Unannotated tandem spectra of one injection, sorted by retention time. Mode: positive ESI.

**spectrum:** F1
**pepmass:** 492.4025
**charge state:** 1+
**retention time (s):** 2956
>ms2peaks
	[474.3675, 67]
	[447.3295, 1000]
	[437.2353, 42]
	[285.2634, 28]
	[282.3397, 131]
	[222.1353, 51]

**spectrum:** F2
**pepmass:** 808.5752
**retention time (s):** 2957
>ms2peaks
	[791.5259, 36]
	[790.6604, 42]
	[667.7155, 38]
	[623.6384, 137]
	[186.0555, 48]
	[185.0174, 194]
	[184.0285, 1000]

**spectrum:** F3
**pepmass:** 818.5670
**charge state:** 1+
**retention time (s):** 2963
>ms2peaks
	[801.6963, 25]
	[800.5343, 54]
	[720.9071, 29]
	[466.3600, 20]
	[450.2593, 20]
	[437.2057, 21]
	[434.3095, 25]
	[432.7779, 20]
	[398.2480, 105]
	[354.3862, 39]
	[183.9970, 1000]

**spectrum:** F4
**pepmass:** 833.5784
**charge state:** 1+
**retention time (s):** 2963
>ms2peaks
	[816.4556, 50]
	[815.4767, 330]
	[806.9193, 73]
	[788.6044, 97]
	[773.5782, 48]
	[751.4806, 148]
	[746.3206, 77]
	[735.5583, 204]
	[651.7017, 593]
	[550.2732, 136]
	[549.2889, 371]
	[505.1516, 184]
	[412.9224, 99]
	[369.3118, 45]
	[184.0154, 1000]

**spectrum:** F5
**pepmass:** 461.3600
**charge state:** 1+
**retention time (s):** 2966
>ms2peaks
	[443.4212, 1000]
	[425.3485, 454]
	[378.2950, 100]
	[364.3810, 103]
	[333.3257, 217]
	[307.1714, 477]
	[303.3470, 762]
	[289.2490, 451]
	[286.7434, 305]
	[228.8280, 463]
	[209.2269, 79]
	[197.2277, 82]

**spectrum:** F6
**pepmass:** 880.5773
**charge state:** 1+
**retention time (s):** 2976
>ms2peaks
	[864.2495, 32]
	[850.6332, 83]
	[824.4631, 44]
	[821.4960, 94]
	[806.4126, 70]
	[793.5709, 145]
	[757.8560, 43]
	[685.8593, 36]
	[681.8383, 59]
	[674.1165, 198]
	[623.9828, 50]
	[622.5334, 21]
	[570.6024, 99]
	[552.4407, 26]
	[479.3782, 72]
	[264.0683, 86]
	[184.0279, 1000]

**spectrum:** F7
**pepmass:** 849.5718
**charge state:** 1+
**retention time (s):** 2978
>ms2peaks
	[833.2018, 104]
	[813.7455, 117]
	[811.7467, 60]
	[807.7515, 52]
	[804.3080, 86]
	[791.4923, 84]
	[758.8456, 89]
	[751.7079, 268]
	[667.6401, 200]
	[664.5771, 146]
	[654.7234, 257]
	[649.9218, 67]
	[596.7474, 86]
	[578.4656, 261]
	[568.3308, 127]
	[525.4246, 333]
	[524.3806, 116]
	[509.3116, 58]
	[439.4580, 76]
	[341.9539, 60]
	[185.0168, 68]
	[184.0444, 1000]

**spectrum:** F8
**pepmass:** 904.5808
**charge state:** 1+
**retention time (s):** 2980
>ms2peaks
	[885.9142, 77]
	[872.7264, 109]
	[868.8248, 146]
	[851.1459, 120]
	[846.5839, 1000]
	[845.7285, 206]
	[830.7509, 86]
	[817.6066, 117]
	[781.7242, 159]
	[725.7676, 211]
	[717.6272, 98]
	[683.6281, 159]
	[660.4571, 129]
	[658.5638, 134]
	[653.8145, 98]
	[646.5405, 172]
	[640.4841, 189]
	[628.6734, 76]
	[625.4413, 118]
	[624.6406, 84]
	[561.4556, 78]
	[544.2627, 109]

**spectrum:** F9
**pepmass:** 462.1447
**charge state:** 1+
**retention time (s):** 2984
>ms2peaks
	[449.4688, 59]
	[428.4285, 58]
	[391.1968, 67]
	[360.0273, 1000]
	[359.0268, 419]
	[342.0159, 723]
	[341.0139, 269]
	[330.9938, 69]
	[325.9884, 140]
	[226.0415, 111]
	[225.0427, 164]
	[178.9155, 74]
	[167.0539, 101]
	[154.1853, 79]
	[150.0427, 112]
	[149.0446, 516]
	[133.1595, 53]
	[103.8951, 72]

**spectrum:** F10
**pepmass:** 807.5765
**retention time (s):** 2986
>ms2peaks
	[749.7577, 82]
	[667.4943, 117]
	[651.6161, 168]
	[523.2722, 128]
	[353.2794, 54]
	[293.3412, 63]
	[185.1388, 212]
	[184.0714, 1000]

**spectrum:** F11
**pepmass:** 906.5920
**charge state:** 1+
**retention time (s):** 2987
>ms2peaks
	[889.6479, 125]
	[888.8705, 467]
	[874.7990, 84]
	[870.3677, 246]
	[848.6011, 423]
	[807.4528, 89]
	[786.9153, 68]
	[773.6459, 70]
	[721.5693, 129]
	[719.6023, 91]
	[654.4967, 58]
	[653.6497, 62]
	[652.8030, 156]
	[651.6439, 350]
	[629.7920, 66]
	[628.6293, 131]
	[627.8981, 73]
	[429.1235, 355]
	[385.3726, 118]
	[355.1458, 88]
	[284.2241, 91]
	[184.0526, 1000]

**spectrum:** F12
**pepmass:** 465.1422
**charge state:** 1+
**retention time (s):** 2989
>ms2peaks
	[447.4182, 101]
	[432.0850, 338]
	[362.0258, 1000]
	[361.0249, 409]
	[360.0277, 197]
	[344.0143, 549]
	[343.0140, 269]
	[342.0152, 192]
	[341.0063, 110]
	[238.7352, 51]
	[225.0483, 60]
	[151.0416, 106]
	[149.0447, 214]
	[133.1013, 60]
	[92.9746, 50]

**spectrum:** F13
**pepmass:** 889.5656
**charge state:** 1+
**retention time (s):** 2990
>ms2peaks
	[871.8057, 59]
	[871.1770, 27]
	[704.6877, 67]
	[629.5519, 1000]
	[628.6306, 283]
	[627.5027, 216]
	[604.3925, 21]
	[584.9542, 27]
	[532.5248, 30]
	[345.1625, 46]
	[344.3031, 34]
	[343.2578, 55]
	[342.3970, 56]
	[270.2335, 31]

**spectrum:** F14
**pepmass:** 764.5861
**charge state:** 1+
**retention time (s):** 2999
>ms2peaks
	[746.0625, 453]
	[720.6205, 506]
	[708.3038, 824]
	[690.3239, 109]
	[667.3875, 625]
	[666.4064, 974]
	[663.6993, 255]
	[623.4930, 1000]
	[567.5645, 118]
	[523.4214, 226]
	[506.9497, 281]
	[479.3817, 574]
	[426.4355, 334]
	[385.3552, 309]
	[380.2615, 241]
	[379.3853, 532]
	[310.1382, 165]
	[185.0334, 215]
	[184.0633, 304]

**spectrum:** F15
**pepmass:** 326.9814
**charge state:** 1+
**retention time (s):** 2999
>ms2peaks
	[326.9831, 1000]
	[311.9582, 7]
	[98.9839, 21]

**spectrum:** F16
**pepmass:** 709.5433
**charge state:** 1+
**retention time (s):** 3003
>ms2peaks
	[187.0806, 32]
	[186.0772, 258]
	[185.0766, 350]
	[184.0729, 1000]
	[124.9996, 24]

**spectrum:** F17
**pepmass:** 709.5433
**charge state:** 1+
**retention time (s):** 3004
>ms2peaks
	[691.5962, 36]
	[187.0255, 69]
	[185.9918, 329]
	[185.0062, 469]
	[183.9972, 1000]

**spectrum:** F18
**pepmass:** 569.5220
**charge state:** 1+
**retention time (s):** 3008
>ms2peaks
	[553.4577, 142]
	[552.4551, 161]
	[551.5732, 1000]
	[513.5591, 90]
	[506.2721, 211]
	[471.4527, 129]
	[457.5031, 234]
	[425.4958, 389]
	[359.3513, 147]
	[331.2282, 162]
	[303.1295, 71]
	[295.1137, 258]
	[231.0810, 85]
	[202.0940, 71]

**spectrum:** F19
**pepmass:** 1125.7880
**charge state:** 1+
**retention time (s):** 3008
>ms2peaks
	[475.2670, 1000]
	[458.2404, 108]
	[457.2565, 192]
	[440.2309, 30]
	[439.2459, 28]
	[395.3008, 780]
	[378.2744, 20]
	[377.2902, 220]

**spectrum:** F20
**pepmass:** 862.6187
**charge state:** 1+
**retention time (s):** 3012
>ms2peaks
	[862.6238, 70]
	[844.7272, 1000]
	[826.6575, 36]
	[807.3984, 21]
	[806.6675, 21]
	[803.5870, 24]
	[799.4829, 33]
	[778.6434, 25]
	[765.5088, 24]
	[764.6793, 65]
	[683.3235, 31]
	[678.5665, 33]
	[677.6664, 672]
	[652.4767, 35]
	[651.5637, 47]
	[538.7379, 97]
	[520.6025, 200]
	[335.2785, 21]

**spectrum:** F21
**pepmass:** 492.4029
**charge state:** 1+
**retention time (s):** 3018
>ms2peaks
	[475.2427, 336]
	[450.7421, 586]
	[447.3436, 1000]
	[177.1174, 434]

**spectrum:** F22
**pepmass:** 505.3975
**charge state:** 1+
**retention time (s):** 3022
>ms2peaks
	[491.5630, 698]
	[341.3581, 571]
	[266.2787, 574]
	[248.0243, 638]
	[162.0196, 634]
	[108.0441, 1000]

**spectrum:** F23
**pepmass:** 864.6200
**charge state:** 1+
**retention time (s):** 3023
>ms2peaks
	[847.1351, 418]
	[809.3939, 453]
	[808.5054, 1000]
	[766.7382, 383]
	[762.4773, 354]
	[664.7441, 320]
	[604.5068, 238]
	[540.6824, 367]
	[520.6300, 282]
	[350.3701, 196]

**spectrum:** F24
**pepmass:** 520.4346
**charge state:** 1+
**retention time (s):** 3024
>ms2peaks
	[503.3219, 33]
	[502.6005, 1000]
	[490.4879, 188]
	[282.3332, 243]
	[264.2031, 968]
	[256.2124, 35]
	[247.2379, 49]
	[151.1693, 43]

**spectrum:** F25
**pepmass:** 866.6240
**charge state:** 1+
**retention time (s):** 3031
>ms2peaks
	[848.5470, 532]
	[843.8890, 53]
	[834.7960, 153]
	[828.6738, 87]
	[808.7335, 1000]
	[807.7258, 229]
	[806.8774, 152]
	[778.7985, 52]
	[770.7200, 47]
	[768.6768, 210]
	[711.6929, 47]
	[696.6395, 55]
	[681.6897, 431]
	[663.3670, 48]
	[652.3129, 164]
	[603.6769, 64]
	[538.3605, 52]
	[528.6244, 53]
	[508.5530, 50]
	[493.4458, 49]
	[213.1456, 57]
	[184.0142, 229]

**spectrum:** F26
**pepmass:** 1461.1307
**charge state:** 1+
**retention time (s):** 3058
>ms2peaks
	[1443.0371, 26]
	[917.3850, 22]
	[916.3251, 25]
	[915.5970, 1000]
	[912.8308, 29]
	[835.7329, 52]
	[808.7958, 42]
	[746.6942, 85]
	[733.4830, 23]
	[732.5718, 992]
	[731.7909, 57]
	[729.7128, 543]
	[711.7059, 22]
	[652.4294, 20]

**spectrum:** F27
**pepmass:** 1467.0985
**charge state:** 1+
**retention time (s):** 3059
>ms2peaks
	[1408.1624, 34]
	[1407.1947, 51]
	[918.6038, 26]
	[917.6744, 72]
	[916.6309, 56]
	[915.6193, 27]
	[749.7128, 32]
	[748.5881, 128]
	[747.6353, 145]
	[746.7099, 69]
	[735.5967, 201]
	[734.5935, 755]
	[733.6050, 1000]
	[732.6054, 500]

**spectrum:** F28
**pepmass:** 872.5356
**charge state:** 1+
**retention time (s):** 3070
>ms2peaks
	[673.5146, 193]
	[651.5328, 86]
	[222.0132, 1000]
	[184.0728, 41]
	[124.0365, 77]
	[120.9658, 195]

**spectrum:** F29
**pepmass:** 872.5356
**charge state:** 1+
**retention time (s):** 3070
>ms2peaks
	[855.5382, 181]
	[854.8307, 82]
	[853.8259, 480]
	[845.3093, 72]
	[785.5881, 253]
	[771.5201, 1000]
	[720.4330, 105]
	[697.6642, 192]
	[689.2578, 403]
	[688.3801, 73]
	[673.6597, 953]
	[666.5594, 136]
	[651.5483, 380]
	[649.4307, 146]
	[588.1143, 344]
	[562.3525, 145]
	[548.2926, 140]
	[547.6346, 415]
	[544.6930, 81]
	[453.2142, 220]
	[386.3227, 79]
	[222.0539, 747]

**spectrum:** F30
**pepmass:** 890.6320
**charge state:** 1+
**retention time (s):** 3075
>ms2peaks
	[872.7063, 234]
	[858.6799, 120]
	[854.6577, 118]
	[846.8324, 69]
	[834.3942, 58]
	[832.5812, 543]
	[831.3470, 490]
	[801.8665, 57]
	[751.7045, 58]
	[750.7401, 62]
	[719.7035, 57]
	[707.4752, 1000]
	[705.5659, 278]
	[673.5699, 63]
	[671.5153, 115]
	[651.6261, 57]
	[649.7125, 63]
	[627.6595, 56]
	[622.4294, 73]
	[608.5669, 71]
	[607.4500, 64]
	[314.0982, 75]

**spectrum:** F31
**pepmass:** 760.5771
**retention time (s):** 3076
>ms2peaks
	[742.6160, 529]
	[740.3026, 149]
	[735.1283, 116]
	[731.6482, 129]
	[692.5723, 100]
	[674.8903, 153]
	[673.6335, 920]
	[663.3463, 92]
	[662.6189, 183]
	[650.5936, 599]
	[637.5033, 302]
	[636.5955, 366]
	[577.8735, 114]
	[496.1956, 134]
	[458.4026, 95]
	[453.3016, 87]
	[378.3659, 167]
	[294.2843, 167]
	[186.0213, 122]
	[184.1422, 1000]

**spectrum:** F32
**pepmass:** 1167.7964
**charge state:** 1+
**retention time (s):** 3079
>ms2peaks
	[1149.8005, 571]
	[996.7478, 72]
	[947.7098, 100]
	[857.7285, 72]
	[800.7188, 88]
	[580.3750, 123]
	[564.4099, 99]
	[563.5037, 84]
	[543.3107, 152]
	[541.3787, 93]
	[533.4566, 446]
	[517.3956, 1000]
	[516.4315, 354]
	[515.4119, 101]
	[499.2865, 133]
	[453.4744, 82]
	[437.3653, 198]
	[435.4391, 89]
	[421.4092, 78]
	[419.3691, 132]
	[362.2615, 121]
	[298.3033, 96]

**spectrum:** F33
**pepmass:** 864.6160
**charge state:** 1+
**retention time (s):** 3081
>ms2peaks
	[832.7737, 1000]
	[625.5513, 212]
	[624.6737, 413]

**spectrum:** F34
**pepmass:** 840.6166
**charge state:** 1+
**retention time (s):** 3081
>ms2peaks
	[822.7552, 34]
	[808.7550, 48]
	[782.5245, 75]
	[781.5369, 159]
	[755.6238, 31]
	[742.6665, 53]
	[740.8381, 40]
	[703.6467, 21]
	[700.6577, 37]
	[699.5632, 55]
	[677.4462, 21]
	[673.6814, 22]
	[657.4741, 144]
	[655.6125, 1000]
	[654.7776, 206]
	[653.5952, 367]
	[652.6094, 26]
	[651.5460, 34]
	[634.8566, 29]
	[402.2118, 27]
	[184.1485, 34]

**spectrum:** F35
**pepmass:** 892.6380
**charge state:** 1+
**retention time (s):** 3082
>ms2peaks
	[884.1017, 22]
	[880.5687, 34]
	[874.6155, 106]
	[856.6841, 39]
	[849.1841, 39]
	[834.7145, 1000]
	[833.6790, 102]
	[832.7616, 24]
	[805.3998, 51]
	[794.6068, 26]
	[755.5276, 56]
	[751.4789, 27]
	[709.3347, 115]
	[708.5554, 72]
	[707.5901, 251]
	[651.8040, 45]
	[627.6645, 23]
	[608.2852, 57]
	[564.3704, 76]
	[521.0854, 56]
	[385.1716, 85]
	[318.2038, 26]

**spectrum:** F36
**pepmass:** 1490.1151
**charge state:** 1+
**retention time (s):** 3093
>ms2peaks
	[1432.1853, 114]
	[1431.5273, 172]
	[1402.8400, 122]
	[942.9131, 36]
	[941.5664, 81]
	[916.7671, 218]
	[838.5425, 125]
	[783.6268, 71]
	[775.6703, 46]
	[759.7205, 1000]
	[758.5925, 862]
	[747.8044, 107]
	[746.9392, 108]
	[733.6521, 521]
	[732.5884, 889]

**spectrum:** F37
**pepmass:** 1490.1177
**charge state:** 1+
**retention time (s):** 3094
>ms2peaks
	[1471.0875, 202]
	[1431.2494, 239]
	[915.9053, 42]
	[832.6309, 57]
	[782.5629, 118]
	[772.9522, 400]
	[758.5544, 1000]
	[746.8042, 135]
	[732.6385, 814]
	[706.8954, 51]
	[648.4815, 45]
	[549.5365, 327]

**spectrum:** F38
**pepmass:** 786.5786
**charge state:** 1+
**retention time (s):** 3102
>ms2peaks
	[187.0807, 96]
	[186.0772, 417]
	[185.0765, 407]
	[184.0728, 1000]
	[124.9995, 47]

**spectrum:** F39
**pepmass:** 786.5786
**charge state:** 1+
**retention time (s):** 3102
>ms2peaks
	[743.7012, 23]
	[688.6810, 36]
	[645.5812, 39]
	[188.0046, 32]
	[187.0577, 77]
	[186.0001, 496]
	[185.0405, 574]
	[183.9978, 1000]

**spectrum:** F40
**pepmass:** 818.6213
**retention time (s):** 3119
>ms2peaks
	[780.5138, 1000]
	[775.5269, 807]
	[759.4144, 907]
	[648.3888, 958]
	[590.4989, 766]
	[184.0323, 447]

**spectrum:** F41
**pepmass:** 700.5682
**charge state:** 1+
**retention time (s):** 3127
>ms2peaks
	[697.3515, 347]
	[603.6915, 243]
	[586.6757, 224]
	[583.8094, 246]
	[419.1915, 236]
	[390.4229, 443]
	[389.3861, 1000]
	[372.3047, 824]
	[303.1451, 216]
	[293.2701, 226]
	[281.1845, 254]
	[267.2519, 175]
	[245.0249, 194]
	[238.0354, 203]
	[207.1217, 181]
	[205.1779, 375]
	[203.1146, 214]
	[187.0015, 208]
	[173.0863, 310]
	[166.9685, 255]
	[161.1205, 261]
	[159.0660, 314]

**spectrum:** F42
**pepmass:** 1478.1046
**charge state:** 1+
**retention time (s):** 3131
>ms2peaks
	[1420.2289, 26]
	[1418.9808, 33]
	[941.6639, 34]
	[843.6641, 21]
	[805.8479, 56]
	[772.7220, 97]
	[760.6072, 27]
	[759.6992, 139]
	[758.6534, 843]
	[735.7689, 57]
	[734.7772, 79]
	[721.7922, 35]
	[720.6031, 1000]

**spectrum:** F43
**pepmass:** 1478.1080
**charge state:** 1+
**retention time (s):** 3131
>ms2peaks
	[941.6987, 217]
	[903.6519, 89]
	[844.7227, 168]
	[791.7601, 77]
	[760.6968, 44]
	[758.6278, 1000]
	[734.7974, 276]
	[720.6100, 589]

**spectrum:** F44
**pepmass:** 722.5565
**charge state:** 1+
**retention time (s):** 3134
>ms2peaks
	[700.7004, 24]
	[696.7244, 41]
	[624.6605, 83]
	[599.5654, 197]
	[598.5340, 468]
	[597.3842, 56]
	[576.4535, 75]
	[542.5148, 56]
	[368.3224, 41]
	[185.0175, 115]
	[184.0783, 1000]

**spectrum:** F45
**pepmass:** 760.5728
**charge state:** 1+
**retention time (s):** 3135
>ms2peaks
	[186.0018, 127]
	[185.0005, 310]
	[184.0065, 1000]

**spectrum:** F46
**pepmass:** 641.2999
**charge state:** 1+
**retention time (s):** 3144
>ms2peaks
	[624.2498, 1000]
	[623.3297, 567]
	[621.6500, 30]
	[543.5026, 37]
	[470.4760, 107]
	[356.0485, 25]
	[355.3635, 710]
	[354.0803, 23]
	[340.0009, 500]
	[311.3858, 157]
	[284.3239, 58]
	[283.3485, 267]
	[269.1964, 64]
	[267.2746, 985]
	[255.2228, 98]
	[157.1201, 27]

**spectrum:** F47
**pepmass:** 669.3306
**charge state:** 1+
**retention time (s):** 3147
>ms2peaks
	[652.5365, 293]
	[651.5890, 1000]
	[631.5698, 100]
	[613.4534, 248]
	[611.5424, 91]
	[606.6313, 122]
	[593.6293, 91]
	[586.6871, 110]
	[566.5309, 94]
	[508.4795, 193]
	[429.3468, 172]
	[424.9375, 94]
	[405.1098, 158]
	[382.2909, 137]
	[349.1078, 79]
	[348.1739, 80]
	[347.1795, 77]
	[311.2706, 132]
	[295.2111, 209]
	[283.1698, 254]
	[269.1731, 89]
	[213.1859, 82]

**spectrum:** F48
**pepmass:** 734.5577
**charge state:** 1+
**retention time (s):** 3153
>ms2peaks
	[678.6492, 27]
	[637.8457, 25]
	[610.7063, 32]
	[551.5417, 37]
	[506.5373, 26]
	[484.3577, 23]
	[452.3072, 22]
	[185.9423, 35]
	[185.0349, 135]
	[184.0151, 1000]

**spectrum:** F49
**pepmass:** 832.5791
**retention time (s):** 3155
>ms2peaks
	[807.7927, 83]
	[773.5044, 1000]
	[771.8284, 22]
	[745.6583, 61]
	[744.6229, 42]
	[709.6445, 46]
	[649.5981, 222]
	[548.9926, 31]
	[456.4373, 36]
	[385.4313, 27]
	[184.0423, 800]

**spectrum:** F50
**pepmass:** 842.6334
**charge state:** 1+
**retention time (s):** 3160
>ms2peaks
	[825.9700, 252]
	[805.7223, 108]
	[799.7079, 57]
	[799.0460, 146]
	[784.6748, 187]
	[783.6312, 419]
	[779.7217, 96]
	[755.9124, 89]
	[701.6224, 1000]
	[700.5919, 468]
	[661.6764, 112]
	[659.6029, 107]
	[657.6440, 236]
	[656.7903, 67]
	[655.7585, 95]
	[482.5101, 55]
	[454.5579, 56]
	[437.3553, 75]
	[409.3970, 70]
	[404.2611, 92]
	[365.1652, 87]
	[184.0264, 230]

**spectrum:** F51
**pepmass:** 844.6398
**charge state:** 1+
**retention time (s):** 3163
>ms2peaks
	[826.7278, 202]
	[812.7358, 99]
	[808.7341, 34]
	[801.5951, 121]
	[788.5468, 55]
	[786.7068, 1000]
	[785.6088, 280]
	[764.7876, 75]
	[762.5850, 33]
	[746.2848, 45]
	[721.7145, 41]
	[703.6123, 111]
	[677.5367, 39]
	[675.7214, 52]
	[661.6065, 104]
	[659.6992, 313]
	[637.5865, 47]
	[562.3176, 43]
	[516.2290, 31]
	[498.3596, 33]
	[341.3718, 32]
	[184.0408, 83]

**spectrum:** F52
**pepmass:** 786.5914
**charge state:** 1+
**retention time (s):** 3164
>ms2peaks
	[743.5598, 41]
	[645.5560, 52]
	[185.9987, 122]
	[184.9740, 299]
	[183.9909, 1000]

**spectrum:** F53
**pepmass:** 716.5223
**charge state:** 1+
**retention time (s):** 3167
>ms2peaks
	[656.6639, 37]
	[575.5269, 1000]
	[375.1959, 27]
	[184.0138, 49]

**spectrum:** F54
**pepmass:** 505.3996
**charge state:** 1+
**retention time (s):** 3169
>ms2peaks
	[488.2841, 227]
	[487.5350, 588]
	[486.1223, 548]
	[464.4888, 397]
	[451.3473, 1000]
	[416.9280, 627]
	[306.3348, 693]
	[283.2214, 745]

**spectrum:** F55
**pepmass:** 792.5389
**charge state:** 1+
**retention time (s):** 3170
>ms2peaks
	[651.5243, 193]
	[650.5190, 22]
	[186.0772, 69]
	[185.0765, 201]
	[184.0728, 1000]
	[135.1165, 23]
	[131.0851, 23]
	[124.9994, 34]
	[121.1009, 21]
	[119.0854, 20]
	[109.1010, 23]
	[105.0697, 20]
	[95.0853, 30]
	[93.0696, 22]
	[91.0540, 27]

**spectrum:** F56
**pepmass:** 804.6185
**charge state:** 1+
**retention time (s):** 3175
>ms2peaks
	[786.6703, 359]
	[769.8052, 193]
	[761.6708, 260]
	[745.5947, 1000]
	[707.6298, 156]
	[681.5372, 112]
	[664.5507, 117]
	[663.5570, 345]
	[621.7255, 428]
	[340.3926, 62]
	[339.3644, 330]

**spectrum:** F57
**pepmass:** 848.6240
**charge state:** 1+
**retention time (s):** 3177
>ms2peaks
	[825.0337, 978]
	[805.6416, 435]
	[707.7191, 1000]
	[623.4045, 921]
	[582.5357, 942]
	[442.1561, 511]
	[441.1915, 868]
	[428.2530, 813]
	[198.1051, 400]
	[184.0170, 329]

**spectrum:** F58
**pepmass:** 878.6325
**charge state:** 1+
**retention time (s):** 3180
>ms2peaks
	[870.1606, 126]
	[860.5233, 267]
	[859.6058, 163]
	[847.9208, 146]
	[835.4915, 149]
	[822.4518, 1000]
	[818.7400, 237]
	[791.6132, 100]
	[736.5989, 350]
	[683.6865, 100]
	[651.9340, 162]
	[621.4912, 79]
	[613.6876, 306]
	[612.4775, 314]
	[577.4271, 147]
	[504.3684, 163]
	[442.1646, 109]
	[404.2482, 98]
	[269.0611, 185]
	[201.0294, 75]
	[183.9549, 133]

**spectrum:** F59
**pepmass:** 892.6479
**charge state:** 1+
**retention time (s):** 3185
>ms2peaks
	[883.5310, 35]
	[874.7523, 68]
	[836.4629, 41]
	[833.4949, 570]
	[832.4706, 67]
	[822.1804, 31]
	[805.5886, 60]
	[794.4761, 53]
	[733.4990, 20]
	[725.4149, 23]
	[710.6779, 26]
	[709.4824, 1000]
	[708.5331, 39]
	[707.5463, 113]
	[623.5878, 38]
	[608.3601, 42]
	[599.6214, 20]
	[564.3250, 79]
	[385.1966, 34]

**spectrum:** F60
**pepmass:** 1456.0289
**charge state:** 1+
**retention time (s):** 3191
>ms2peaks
	[740.5538, 1000]
	[739.8250, 101]
	[717.0754, 35]
	[716.4681, 702]
	[599.5248, 902]
	[575.5151, 862]
	[313.1978, 65]

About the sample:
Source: Mus musculus
MS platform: LTQ Orbitrap Velos
Preparation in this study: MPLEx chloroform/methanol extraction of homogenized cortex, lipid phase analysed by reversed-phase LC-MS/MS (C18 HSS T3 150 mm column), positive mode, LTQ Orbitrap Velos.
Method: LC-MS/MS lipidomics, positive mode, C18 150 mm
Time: 6 days
Material: brain cortex
Treatment: wild-type West Nile virus
Extract: MPLEx chloroform/methanol, lipid phase
Strain: C57BL/6J
Title: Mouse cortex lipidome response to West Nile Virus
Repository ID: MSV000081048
